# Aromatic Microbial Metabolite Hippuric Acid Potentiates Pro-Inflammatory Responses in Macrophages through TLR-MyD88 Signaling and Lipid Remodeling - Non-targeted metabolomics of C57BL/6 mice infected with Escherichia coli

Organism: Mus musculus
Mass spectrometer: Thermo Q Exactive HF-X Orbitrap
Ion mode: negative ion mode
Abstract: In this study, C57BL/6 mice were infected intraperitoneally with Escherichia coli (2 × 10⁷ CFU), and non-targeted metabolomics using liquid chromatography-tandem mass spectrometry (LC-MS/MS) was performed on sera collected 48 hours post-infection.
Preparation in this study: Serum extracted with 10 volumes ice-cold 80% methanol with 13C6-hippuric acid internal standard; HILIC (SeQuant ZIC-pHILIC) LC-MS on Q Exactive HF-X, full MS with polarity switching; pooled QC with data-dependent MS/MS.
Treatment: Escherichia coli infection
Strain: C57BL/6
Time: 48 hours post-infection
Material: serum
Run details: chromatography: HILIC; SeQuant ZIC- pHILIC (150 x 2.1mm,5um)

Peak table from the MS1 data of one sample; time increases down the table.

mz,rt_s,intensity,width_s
463.2835,241,2.7e5,18
137.0228,241,2.3e5,29
68.9958,241,2.2e5,7
138.0196,242,2.4e6,28
87.0453,242,2.1e6,19
202.0722,242,6.0e5,16
216.0562,242,4.8e5,15
185.1548,242,3.7e5,48
103.0483,242,3.3e5,8
91.0286,243,3.2e6,6
143.1077,245,2.6e6,50
149.0455,245,6.7e5,22
265.1481,245,3.7e5,116
138.0196,247,2.7e6,6
372.9709,247,2.6e5,15
223.0396,248,5.0e5,20
88.7803,248,4.5e5,7
446.1703,248,2.2e5,17
91.0400,249,2.8e6,4
89.0265,249,1.8e6,7
333.1002,249,3.8e5,16
160.0615,250,2.4e6,28
284.2678,250,6.6e5,36
158.1268,250,2.3e5,59
91.0220,251,2.3e6,26
325.1845,251,5.6e5,117
327.2332,252,1.0e6,15
111.0451,252,3.8e5,13
198.9545,252,2.7e5,26
205.1599,252,2.4e5,71
116.0353,253,4.2e6,6
189.0577,253,2.3e6,7
280.2365,253,1.4e6,13
89.0177,253,1.3e6,16
303.2333,253,3.9e5,16
253.2175,254,2.5e6,15
152.0353,254,3.4e5,44
269.0669,254,2.4e5,18
112.9856,255,2.8e6,56
135.0662,255,2.2e6,4
